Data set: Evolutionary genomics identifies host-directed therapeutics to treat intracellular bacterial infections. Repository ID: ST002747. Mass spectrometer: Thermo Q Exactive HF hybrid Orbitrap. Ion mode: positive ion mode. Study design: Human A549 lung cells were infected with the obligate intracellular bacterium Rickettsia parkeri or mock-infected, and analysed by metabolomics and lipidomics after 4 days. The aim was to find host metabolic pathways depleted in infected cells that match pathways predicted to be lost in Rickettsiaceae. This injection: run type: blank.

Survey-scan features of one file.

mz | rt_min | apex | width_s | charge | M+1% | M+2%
423.3839 | 3.12 | 1.7e5 | 3 | - | - | -
440.4097 | 3.12 | 1.1e5 | 5 | - | - | -
468.4412 | 3.12 | 1.1e5 | 2 | - | - | -
406.3524 | 3.12 | 7.8e4 | 4 | - | - | -
689.4924 | 3.12 | 4.1e5 | 2 | 2 | 81 | -
510.4882 | 3.12 | 2.4e5 | 3 | 1 | 36 | -
524.5037 | 3.12 | 2.0e5 | 4 | 1 | 32 | -
381.4203 | 3.13 | 4.0e5 | 2 | 1 | 30 | -
356.3521 | 3.13 | 9.5e4 | 3 | - | - | -
301.7923 | 3.13 | 8.2e4 | 9 | - | - | -
557.4451 | 3.14 | 8.6e4 | 30 | - | - | -
406.3293 | 3.14 | 2.4e5 | 41 | - | - | -
564.4473 | 3.14 | 7.1e4 | 2 | - | - | -
485.4678 | 3.16 | 1.3e5 | 27 | - | - | -
1184.8452 | 3.16 | 1.1e5 | 2 | 1 | 65 | -
1140.8195 | 3.16 | 1.5e5 | 3 | 1 | 56 | -
494.4416 | 3.16 | 1.2e5 | 4 | 1 | 49 | -
471.3658 | 3.16 | 7.7e4 | 3 | - | - | -
540.4981 | 3.17 | 1.0e5 | 3 | 1 | 45 | -
449.3839 | 3.17 | 9.9e4 | 2 | - | - | -
554.5137 | 3.17 | 9.9e4 | 7 | - | - | -
356.3159 | 3.18 | 2.0e5 | 2 | 1 | 21 | -
1096.7938 | 3.18 | 1.9e5 | 2 | 1 | 53 | -
443.4208 | 3.18 | 1.3e5 | 2 | - | - | -
478.4466 | 3.18 | 1.0e5 | 20 | - | - | -
422.3841 | 3.19 | 4.6e5 | 3 | - | - | -
450.4154 | 3.19 | 1.7e5 | 3 | 1 | 31 | -
405.3572 | 3.19 | 1.3e5 | 2 | - | - | -
457.4365 | 3.19 | 1.0e5 | 3 | - | - | -
427.3396 | 3.19 | 1.0e5 | 2 | - | - | -
492.4614 | 3.19 | 1.0e5 | 2 | - | - | -
614.4838 | 3.19 | 3.1e5 | 39 | - | - | -
1052.7676 | 3.19 | 2.4e5 | 2 | 1 | 64 | 27
926.1812 | 3.19 | 1.9e5 | 2 | 1 | 25 | -
931.1359 | 3.19 | 1.5e5 | 2 | - | - | -
407.3335 | 3.19 | 8.1e4 | 16 | - | - | -
644.4944 | 3.20 | 1.4e5 | 26 | - | - | -
967.2069 | 3.20 | 1.3e5 | 2 | - | - | -
702.5362 | 3.20 | 1.2e5 | 35 | - | - | -
1008.7409 | 3.20 | 2.8e5 | 2 | 1 | 58 | -
361.3313 | 3.20 | 1.3e5 | 2 | - | - | -
383.3132 | 3.20 | 7.8e4 | 2 | - | - | -
378.3580 | 3.21 | 2.2e5 | 3 | 1 | 29 | -
654.3323 | 3.21 | 9.9e4 | 2 | - | - | -
964.7147 | 3.21 | 2.8e5 | 2 | 1 | 55 | -
601.4718 | 3.21 | 8.6e4 | 23 | - | - | -
359.3713 | 3.21 | 7.0e4 | 38 | - | - | -
519.4044 | 3.21 | 7.0e4 | 3 | - | - | -
561.4178 | 3.22 | 7.7e4 | 2 | - | - | -
575.4333 | 3.22 | 7.2e4 | 2 | - | - | -
284.2947 | 3.22 | 3.0e5 | 2 | 1 | 22 | -
596.5091 | 3.22 | 9.2e4 | 5 | 1 | 33 | -
469.3615 | 3.23 | 3.5e5 | 2 | 2 | 57 | -
920.6885 | 3.23 | 3.2e5 | 2 | 1 | 46 | -
402.3574 | 3.23 | 8.3e4 | 30 | - | - | -
627.2511 | 3.24 | 1.1e5 | 2 | - | - | -
447.3471 | 3.24 | 1.1e5 | 3 | - | - | -
876.6623 | 3.24 | 3.3e5 | 2 | 1 | 48 | -
334.1989 | 3.24 | 1.2e5 | 3 | - | - | -
516.4261 | 3.24 | 8.6e4 | 2 | - | - | -
663.5231 | 3.24 | 7.5e4 | 5 | - | - | -
356.3269 | 3.24 | 7.3e4 | 3 | - | - | -
352.2466 | 3.24 | 7.2e4 | 46 | - | - | -
442.4008 | 3.25 | 2.9e5 | 3 | 1 | 33 | 18
358.3679 | 3.25 | 2.0e5 | 43 | - | - | -
493.3498 | 3.25 | 1.9e5 | 3 | 1 | 38 | -
562.4021 | 3.25 | 1.6e5 | 3 | - | - | -
423.2834 | 3.25 | 1.4e5 | 2 | - | - | -
459.3544 | 3.25 | 1.4e5 | 3 | 1 | 29 | -
377.2293 | 3.25 | 1.4e5 | 3 | - | - | -
576.4175 | 3.25 | 1.3e5 | 4 | 1 | 29 | -
649.5061 | 3.25 | 9.3e4 | 3 | - | - | -
341.2664 | 3.25 | 8.9e4 | 15 | - | - | -
440.4222 | 3.25 | 8.7e4 | 2 | - | - | -
332.2794 | 3.25 | 8.5e4 | 25 | - | - | -
725.3238 | 3.25 | 7.4e4 | 2 | - | - | -
388.3175 | 3.25 | 7.2e4 | 4 | - | - | -
529.4218 | 3.25 | 7.2e4 | 2 | - | - | -
315.2530 | 3.26 | 4.0e5 | 62 | 1 | 24 | -
832.6360 | 3.26 | 2.9e5 | 2 | 1 | 55 | -
473.2649 | 3.26 | 1.2e5 | 12 | - | - | -
382.3680 | 3.26 | 1.2e5 | 3 | - | - | -
488.3930 | 3.26 | 1.2e5 | 2 | - | - | -
468.4413 | 3.26 | 9.5e4 | 5 | - | - | -
498.4514 | 3.26 | 8.6e4 | 9 | - | - | -
629.2663 | 3.26 | 8.4e4 | 1 | - | - | -
781.3866 | 3.26 | 7.1e4 | 2 | - | - | -
582.5513 | 3.26 | 7.1e4 | 11 | - | - | -
412.3780 | 3.26 | 2.4e5 | 3 | 1 | 23 | -
697.2932 | 3.26 | 9.2e4 | 2 | - | - | -
767.3712 | 3.26 | 7.7e4 | 1 | - | - | -
788.6098 | 3.27 | 3.1e5 | 2 | 1 | 40 | -
671.2773 | 3.27 | 9.0e4 | 2 | - | - | -
544.3914 | 3.29 | 3.5e5 | 2 | 1 | 38 | -
558.4070 | 3.29 | 3.2e5 | 2 | 1 | 38 | -
744.5833 | 3.29 | 2.5e5 | 2 | 1 | 41 | -
658.5104 | 3.29 | 2.1e5 | 40 | - | - | -
457.2871 | 3.29 | 1.7e5 | 2 | 1 | 33 | -
539.4781 | 3.29 | 1.0e5 | 6 | - | - | -
502.3444 | 3.29 | 7.6e4 | 2 | - | - | -
627.2508 | 3.29 | 1.2e5 | 2 | - | - | -
503.4068 | 3.29 | 1.0e5 | 6 | 1 | 40 | -
310.3103 | 3.30 | 1.8e5 | 3 | 1 | 23 | -
632.2066 | 3.30 | 8.5e4 | 2 | - | - | -
981.2234 | 3.30 | 1.2e5 | 2 | - | - | -
568.5300 | 3.30 | 1.0e5 | 5 | 1 | 38 | -
700.5567 | 3.31 | 2.2e5 | 2 | 1 | 36 | -
945.1517 | 3.31 | 1.8e5 | 2 | 1 | 38 | -
968.2282 | 3.31 | 8.7e4 | 2 | - | - | -
940.1971 | 3.31 | 2.3e5 | 2 | 1 | 36 | -
443.3345 | 3.31 | 7.9e4 | 35 | - | - | -
343.2622 | 3.31 | 7.1e4 | 15 | - | - | -
656.5311 | 3.31 | 2.3e5 | 2 | 1 | 43 | 12
526.4822 | 3.31 | 9.4e4 | 10 | 1 | 38 | -
395.3559 | 3.31 | 8.5e4 | 26 | - | - | -
399.3084 | 3.32 | 9.8e4 | 15 | - | - | -
342.3367 | 3.32 | 9.4e4 | 2 | - | - | -
301.7890 | 3.32 | 7.1e4 | 7 | - | - | -
424.4149 | 3.33 | 8.8e4 | 8 | - | - | -
552.4831 | 3.33 | 7.4e4 | 9 | - | - | -
534.3714 | 3.33 | 4.2e5 | 2 | 1 | 36 | -
511.2952 | 3.33 | 3.3e5 | 3 | 1 | 43 | -
506.3398 | 3.33 | 2.8e5 | 3 | 1 | 27 | -
562.4020 | 3.33 | 2.1e5 | 3 | 1 | 37 | -
612.5040 | 3.33 | 1.9e5 | 3 | 1 | 44 | -
533.3511 | 3.33 | 1.1e5 | 2 | - | - | -
520.3545 | 3.33 | 8.6e4 | 2 | - | - | -
475.4125 | 3.33 | 7.4e4 | 4 | - | - | -
435.4197 | 3.34 | 8.0e4 | 2 | - | - | -
725.3237 | 3.35 | 8.3e4 | 2 | - | - | -
766.3511 | 3.35 | 7.9e4 | 2 | - | - | -
568.4780 | 3.36 | 2.4e5 | 2 | 1 | 31 | -
657.2987 | 3.36 | 1.9e5 | 2 | 1 | 38 | -
662.2533 | 3.36 | 1.7e5 | 2 | - | - | -
298.3104 | 3.36 | 9.4e4 | 2 | - | - | -
462.3062 | 3.36 | 8.9e4 | 22 | - | - | -
553.5053 | 3.36 | 7.4e4 | 23 | - | - | -
685.3284 | 3.36 | 7.4e4 | 3 | - | - | -
339.3259 | 3.36 | 1.1e5 | 2 | - | - | -
577.4465 | 3.37 | 1.2e5 | 4 | 2 | 57 | -
412.3782 | 3.37 | 1.0e5 | 3 | - | - | -
524.4519 | 3.38 | 2.6e5 | 2 | 1 | 32 | -
627.2514 | 3.38 | 9.5e4 | 2 | - | - | -
381.2981 | 3.38 | 7.9e4 | 4 | - | - | -
301.7952 | 3.38 | 7.7e4 | 9 | - | - | -
696.3090 | 3.38 | 2.5e5 | 3 | 1 | 26 | -
660.2379 | 3.38 | 2.3e5 | 3 | 1 | 33 | -
683.3144 | 3.38 | 2.0e5 | 3 | 1 | 24 | -
725.3603 | 3.38 | 1.2e5 | 3 | - | - | -
739.3760 | 3.38 | 1.0e5 | 3 | - | - | -
513.4173 | 3.39 | 1.3e5 | 5 | - | - | -
459.4155 | 3.39 | 2.2e5 | 2 | - | - | -
501.4627 | 3.39 | 1.9e5 | 2 | 1 | 29 | -
414.3940 | 3.39 | 1.9e5 | 3 | - | - | -
256.2270 | 3.39 | 1.8e5 | 2 | - | - | -
553.4359 | 3.39 | 1.0e5 | 2 | 1 | 51 | -
439.3190 | 3.39 | 8.6e4 | 2 | - | - | -
654.5513 | 3.39 | 7.2e4 | 3 | - | - | -
480.4258 | 3.40 | 2.1e5 | 3 | 1 | 29 | -
472.4116 | 3.40 | 1.7e5 | 3 | 1 | 38 | -
515.4784 | 3.40 | 1.5e5 | 2 | 1 | 40 | -
336.3258 | 3.40 | 1.5e5 | 4 | - | - | -
313.3211 | 3.40 | 9.7e4 | 2 | - | - | -
781.3871 | 3.40 | 9.3e4 | 2 | 1 | 32 | -
711.3094 | 3.40 | 7.9e4 | 2 | - | - | -
813.5741 | 3.40 | 7.5e4 | 2 | 2 | 93 | -
491.4069 | 3.41 | 1.9e5 | 5 | - | - | -
791.5602 | 3.41 | 1.3e5 | 2 | 2 | 67 | -
514.4827 | 3.41 | 9.9e4 | 4 | - | - | -
486.4517 | 3.41 | 1.2e5 | 6 | - | - | -
527.4778 | 3.41 | 1.1e5 | 5 | 1 | 33 | -
769.5471 | 3.42 | 1.8e5 | 2 | 2 | 75 | -
436.3995 | 3.42 | 1.7e5 | 32 | - | - | -
954.2123 | 3.42 | 1.6e5 | 2 | - | - | -
959.1678 | 3.42 | 1.5e5 | 2 | - | - | -
995.2391 | 3.42 | 8.3e4 | 2 | - | - | -
747.5340 | 3.43 | 3.3e5 | 2 | 2 | 81 | -
395.3885 | 3.44 | 1.2e5 | 3 | - | - | -
685.2930 | 3.44 | 9.0e4 | 2 | - | - | -
690.2486 | 3.44 | 8.0e4 | 2 | - | - | -
606.4693 | 3.44 | 7.9e4 | 4 | 2 | 74 | -
412.4149 | 3.44 | 7.6e4 | 3 | - | - | -
378.2989 | 3.44 | 1.5e5 | 3 | 1 | 23 | -
725.5209 | 3.45 | 3.9e5 | 2 | 2 | 78 | -
370.3317 | 3.47 | 8.6e4 | 3 | - | - | -
393.2981 | 3.48 | 1.6e5 | 19 | - | - | -
1300.9294 | 3.49 | 9.9e4 | 2 | 1 | 53 | 33
459.4155 | 3.49 | 1.8e5 | 2 | 1 | 42 | -
501.4627 | 3.49 | 1.5e5 | 2 | 1 | 31 | -
472.4112 | 3.49 | 1.5e5 | 2 | - | - | -
515.4786 | 3.49 | 1.4e5 | 2 | - | - | -
256.2270 | 3.50 | 1.5e5 | 2 | - | - | -
1256.9045 | 3.50 | 1.2e5 | 3 | 1 | 88 | -
1212.8759 | 3.51 | 2.4e5 | 3 | 1 | 67 | -
261.1309 | 3.51 | 1.4e5 | 31 | - | - | -
287.1486 | 3.51 | 1.1e5 | 4 | - | - | -
635.4892 | 3.51 | 1.1e5 | 4 | 2 | 89 | -
500.3221 | 3.51 | 8.4e4 | 6 | - | - | -
279.1590 | 3.52 | 3.8e5 | 3 | 1 | 25 | -
235.2380 | 3.52 | 1.4e5 | 9 | - | - | -
534.4516 | 3.52 | 1.2e5 | 3 | - | - | -
369.2977 | 3.52 | 1.1e5 | 21 | - | - | -
425.3237 | 3.52 | 8.9e4 | 5 | - | - | -
659.5125 | 3.52 | 7.0e4 | 5 | - | - | -
353.1570 | 3.53 | 4.5e5 | 30 | 1 | 21 | -
1168.8505 | 3.53 | 2.8e5 | 3 | 1 | 73 | -
301.7882 | 3.53 | 1.8e5 | 4 | - | - | -
261.1484 | 3.53 | 1.7e5 | 3 | - | - | -
641.5904 | 3.53 | 1.4e5 | 3 | - | - | -
243.9417 | 3.53 | 1.4e5 | 32 | - | - | -
522.4370 | 3.53 | 1.4e5 | 3 | - | - | -
600.3878 | 3.53 | 1.3e5 | 3 | - | - | -
585.5289 | 3.53 | 1.2e5 | 3 | - | - | -
522.5232 | 3.53 | 1.1e5 | 86 | - | - | -
350.3265 | 3.53 | 1.0e5 | 3 | - | - | -
341.3051 | 3.53 | 1.0e5 | 9 | - | - | -
385.2921 | 3.53 | 9.2e4 | 3 | - | - | -
351.2563 | 3.53 | 8.7e4 | 4 | - | - | -
573.3639 | 3.53 | 8.2e4 | 10 | - | - | -
260.0936 | 3.53 | 7.1e4 | 4 | - | - | -
301.7936 | 3.53 | 3.2e5 | 3 | - | - | -
435.3949 | 3.53 | 1.4e5 | 22 | - | - | -
283.1751 | 3.53 | 1.3e5 | 14 | - | - | -
335.1253 | 3.53 | 1.2e5 | 32 | - | - | -
665.5907 | 3.53 | 8.9e4 | 18 | - | - | -
296.2197 | 3.54 | 1.7e5 | 116 | - | - | -
440.4099 | 3.54 | 1.4e5 | 3 | - | - | -
420.3684 | 3.54 | 1.3e5 | 26 | - | - | -
412.2542 | 3.54 | 9.3e4 | 6 | - | - | -
443.3593 | 3.54 | 8.8e4 | 4 | - | - | -
416.3736 | 3.55 | 2.6e5 | 3 | 1 | 28 | -
552.5353 | 3.55 | 2.0e5 | 2 | - | - | -
510.4887 | 3.55 | 9.9e4 | 2 | - | - | -
388.3423 | 3.55 | 9.6e4 | 5 | - | - | -
1080.7983 | 3.55 | 4.4e5 | 2 | 1 | 60 | 20
458.4204 | 3.55 | 2.2e5 | 2 | 1 | 29 | -
968.2279 | 3.55 | 2.2e5 | 2 | - | - | -
472.4364 | 3.55 | 2.1e5 | 2 | - | - | -
478.4097 | 3.55 | 1.9e5 | 4 | - | - | -
566.5509 | 3.55 | 1.8e5 | 2 | - | - | -
973.1833 | 3.55 | 1.6e5 | 2 | - | - | -
483.3645 | 3.55 | 1.2e5 | 2 | - | - | -
482.4569 | 3.55 | 9.1e4 | 2 | - | - | -
465.4314 | 3.55 | 8.9e4 | 3 | - | - | -
725.3252 | 3.56 | 1.5e5 | 1 | - | - | -
809.4181 | 3.56 | 7.8e4 | 2 | - | - | -
795.4029 | 3.57 | 1.3e5 | 2 | 1 | 37 | -
392.3127 | 3.57 | 8.2e4 | 3 | - | - | -
457.4366 | 3.57 | 7.4e4 | 4 | - | - | -
665.0121 | 3.57 | 7.0e4 | 4 | - | - | -
1036.7724 | 3.57 | 4.5e5 | 2 | 1 | 62 | 19
370.3316 | 3.58 | 1.2e5 | 3 | - | - | -
655.2826 | 3.59 | 1.9e5 | 2 | 1 | 26 | -
660.2377 | 3.59 | 1.2e5 | 2 | - | - | -
696.3090 | 3.59 | 7.9e4 | 2 | - | - | -
384.3833 | 3.60 | 8.4e4 | 3 | - | - | -
596.5623 | 3.60 | 7.9e4 | 3 | - | - | -
699.3089 | 3.61 | 1.6e5 | 2 | 1 | 32 | -
704.2640 | 3.61 | 1.0e5 | 3 | 1 | 37 | -
634.2221 | 3.61 | 1.0e5 | 2 | - | - | -
356.3522 | 3.62 | 1.2e5 | 3 | - | - | -
896.6419 | 3.62 | 8.1e4 | 3 | 2 | 99 | -
461.3634 | 3.63 | 1.8e5 | 2 | 2 | 63 | -
693.5305 | 3.63 | 1.0e5 | 4 | 2 | 63 | -
312.3259 | 3.64 | 2.8e5 | 3 | 1 | 23 | -
657.2982 | 3.64 | 1.2e5 | 2 | - | - | -
662.2536 | 3.64 | 8.9e4 | 3 | - | - | -
386.3992 | 3.64 | 7.5e4 | 3 | - | - | -
471.4522 | 3.65 | 1.7e5 | 3 | 1 | 29 | -
226.9515 | 3.65 | 1.7e5 | 186 | - | - | -
384.3472 | 3.66 | 2.8e5 | 3 | 1 | 26 | -
542.4210 | 3.66 | 1.8e5 | 2 | 1 | 35 | -
485.4678 | 3.66 | 1.3e5 | 3 | 1 | 38 | -
753.3556 | 3.66 | 1.1e5 | 3 | - | - | -
794.3826 | 3.66 | 7.0e4 | 2 | - | - | -
660.2379 | 3.67 | 1.3e5 | 2 | 1 | 30 | -
583.4477 | 3.67 | 8.7e4 | 3 | - | - | -
696.3091 | 3.67 | 7.4e4 | 2 | - | - | -
816.6410 | 3.67 | 4.6e5 | 2 | 1 | 44 | 15
655.2824 | 3.67 | 2.2e5 | 2 | 1 | 25 | -
739.3767 | 3.67 | 7.6e4 | 3 | - | - | -
746.2495 | 3.67 | 7.8e4 | 4 | - | - | -
315.2311 | 3.68 | 7.1e4 | 31 | - | - | -
343.2623 | 3.68 | 8.9e4 | 8 | - | - | -
329.2468 | 3.69 | 1.3e5 | 15 | - | - | -
950.6354 | 3.69 | 8.9e4 | 2 | 1 | 50 | -
690.2854 | 3.69 | 3.2e5 | 3 | 1 | 25 | -
772.6147 | 3.70 | 4.1e5 | 3 | 1 | 46 | 15
685.3305 | 3.70 | 3.8e5 | 3 | 1 | 35 | -
982.2436 | 3.70 | 1.2e5 | 2 | 1 | 55 | -
713.3621 | 3.70 | 1.2e5 | 2 | - | - | -
987.1987 | 3.70 | 1.2e5 | 2 | 1 | 45 | -
650.2927 | 3.70 | 7.0e4 | 2 | - | - | -
618.4650 | 3.71 | 1.8e5 | 3 | 1 | 42 | -
589.4129 | 3.71 | 7.5e4 | 2 | - | - | -
632.4810 | 3.71 | 1.2e5 | 2 | 1 | 40 | -
531.3603 | 3.71 | 8.2e4 | 3 | - | - | -
728.5887 | 3.72 | 4.0e5 | 3 | 1 | 37 | 10
711.3459 | 3.72 | 3.3e5 | 2 | 1 | 35 | -
753.3918 | 3.72 | 2.8e5 | 3 | 1 | 32 | -
440.4100 | 3.72 | 2.1e5 | 2 | 1 | 29 | -
767.4076 | 3.72 | 2.1e5 | 3 | 1 | 35 | -
724.3405 | 3.73 | 3.9e5 | 3 | 1 | 28 | -
662.2535 | 3.73 | 8.5e4 | 2 | - | - | -
706.2803 | 3.73 | 1.1e5 | 3 | - | - | -
701.3244 | 3.73 | 1.1e5 | 3 | 1 | 31 | -
697.3298 | 3.73 | 8.9e4 | 3 | 1 | 44 | -
710.3250 | 3.73 | 8.9e4 | 3 | - | - | -
760.3270 | 3.73 | 7.5e4 | 3 | - | - | -
823.4344 | 3.74 | 9.6e4 | 2 | 1 | 43 | -
239.2249 | 3.74 | 1.4e5 | 31 | - | - | -
809.4181 | 3.74 | 1.0e5 | 3 | 1 | 44 | -
312.3260 | 3.74 | 1.6e5 | 3 | - | - | -
739.3400 | 3.74 | 9.3e4 | 3 | - | - | -
546.4074 | 3.75 | 3.7e5 | 2 | 1 | 42 | 8
684.5625 | 3.75 | 3.5e5 | 3 | 1 | 44 | 11
576.4178 | 3.75 | 2.4e5 | 3 | 1 | 42 | -
590.4338 | 3.75 | 1.8e5 | 2 | 1 | 42 | -
476.3279 | 3.75 | 1.5e5 | 2 | - | - | -
481.2839 | 3.75 | 1.0e5 | 4 | - | - | -
504.3603 | 3.75 | 9.0e4 | 2 | 1 | 44 | -
489.3133 | 3.75 | 8.3e4 | 3 | 1 | 41 | -
560.4229 | 3.76 | 3.7e5 | 2 | 1 | 37 | 7
459.3025 | 3.76 | 1.0e5 | 3 | 1 | 34 | -
427.2821 | 3.76 | 7.4e4 | 9 | - | - | -
660.2380 | 3.77 | 1.8e5 | 3 | - | - | -
640.5357 | 3.78 | 3.2e5 | 3 | 1 | 34 | 10
655.2825 | 3.78 | 2.3e5 | 3 | 1 | 31 | -
459.3542 | 3.78 | 1.3e5 | 3 | 1 | 36 | -
562.4020 | 3.78 | 1.2e5 | 5 | 1 | 38 | -
545.4546 | 3.78 | 1.0e5 | 3 | - | - | -
466.3745 | 3.78 | 7.1e4 | 3 | - | - | -
697.6582 | 3.79 | 4.4e5 | 2 | 1 | 43 | -
236.1678 | 3.79 | 3.8e5 | 3 | - | - | -
396.3951 | 3.79 | 2.2e5 | 3 | 1 | 20 | -
377.2293 | 3.79 | 1.8e5 | 3 | - | - | -
321.3154 | 3.79 | 1.4e5 | 3 | - | - | -
556.3855 | 3.79 | 1.2e5 | 30 | - | - | -
352.2462 | 3.79 | 1.0e5 | 3 | - | - | -
363.1778 | 3.79 | 9.7e4 | 2 | - | - | -
362.1936 | 3.79 | 7.7e4 | 2 | - | - | -
423.2832 | 3.79 | 2.7e5 | 3 | 1 | 24 | -
334.1988 | 3.79 | 2.0e5 | 3 | - | - | -
422.2941 | 3.79 | 1.5e5 | 2 | - | - | -
320.2560 | 3.79 | 9.4e4 | 4 | - | - | -
301.7953 | 3.79 | 8.2e4 | 8 | - | - | -
254.1727 | 3.80 | 1.7e5 | 67 | - | - | -
713.3242 | 3.80 | 1.4e5 | 2 | 1 | 35 | -
718.2796 | 3.80 | 1.3e5 | 2 | - | - | -
758.5562 | 3.80 | 1.0e5 | 2 | 1 | 40 | -
581.5258 | 3.80 | 7.6e4 | 6 | - | - | -
517.4596 | 3.81 | 7.5e4 | 2 | - | - | -
596.5092 | 3.81 | 2.8e5 | 3 | 1 | 30 | -
471.1053 | 3.83 | 2.1e5 | 3 | 1 | 24 | 56
440.4097 | 3.84 | 9.0e4 | 3 | - | - | -
552.4834 | 3.84 | 2.9e5 | 3 | 1 | 33 | -
536.4523 | 3.84 | 1.1e5 | 15 | 1 | 31 | -
250.1779 | 3.84 | 8.5e4 | 73 | - | - | -
367.3569 | 3.85 | 1.4e5 | 3 | - | - | -
572.3619 | 3.85 | 1.3e5 | 56 | - | - | -
754.6419 | 3.86 | 3.3e5 | 3 | 1 | 48 | -
996.2594 | 3.86 | 2.0e5 | 2 | 1 | 27 | -
1001.2153 | 3.86 | 1.5e5 | 2 | 1 | 43 | -
697.3291 | 3.87 | 8.4e4 | 2 | - | - | -
662.2534 | 3.87 | 7.0e4 | 2 | - | - | -
508.4573 | 3.88 | 2.5e5 | 3 | 1 | 26 | -
528.4986 | 3.89 | 1.1e5 | 4 | - | - | -
1006.6613 | 3.89 | 9.6e4 | 3 | 1 | 59 | -
442.4254 | 3.89 | 1.4e5 | 3 | - | - | -
533.4544 | 3.89 | 1.0e5 | 4 | - | - | -
326.3415 | 3.89 | 7.4e4 | 3 | - | - | -
507.4241 | 3.90 | 2.1e5 | 12 | - | - | -
569.5256 | 3.90 | 8.3e4 | 3 | - | - | -
776.3215 | 3.90 | 7.6e4 | 4 | 1 | 34 | -
464.3738 | 3.91 | 3.3e5 | 17 | 1 | 37 | -
534.4525 | 3.91 | 1.4e5 | 10 | 1 | 40 | -
464.4312 | 3.91 | 1.3e5 | 4 | - | - | -
406.3892 | 3.91 | 1.1e5 | 10 | 1 | 28 | -
575.4781 | 3.91 | 8.8e4 | 4 | 1 | 50 | -
477.3692 | 3.92 | 1.1e5 | 12 | - | - | -
457.2716 | 3.93 | 9.7e4 | 12 | 1 | 47 | -
753.3556 | 3.93 | 1.5e5 | 2 | 1 | 38 | -
420.3192 | 3.93 | 2.6e5 | 15 | - | - | -
823.4346 | 3.93 | 1.4e5 | 2 | 1 | 42 | -
585.2405 | 3.93 | 1.4e5 | 3 | 1 | 31 | -
661.4650 | 3.93 | 7.6e4 | 10 | - | - | -
459.4173 | 3.94 | 7.2e4 | 3 | - | - | -
442.3011 | 3.94 | 3.7e5 | 16 | - | - | -
683.3138 | 3.94 | 2.2e5 | 3 | - | - | -
454.4619 | 3.94 | 1.7e5 | 3 | 1 | 30 | -
437.4352 | 3.94 | 1.4e5 | 3 | 1 | 32 | -
837.4496 | 3.94 | 1.2e5 | 3 | 1 | 52 | -
656.5092 | 3.94 | 9.4e4 | 9 | 1 | 51 | -
655.2826 | 3.95 | 1.2e5 | 2 | 1 | 29 | -
660.2380 | 3.95 | 1.1e5 | 3 | - | - | -
406.3293 | 3.96 | 1.6e5 | 3 | 1 | 34 | -
420.4051 | 3.96 | 7.1e4 | 4 | - | - | -
685.3298 | 3.98 | 7.6e4 | 3 | - | - | -
690.2844 | 3.98 | 7.1e4 | 2 | - | - | -
776.2945 | 3.99 | 8.0e4 | 5 | 1 | 40 | -
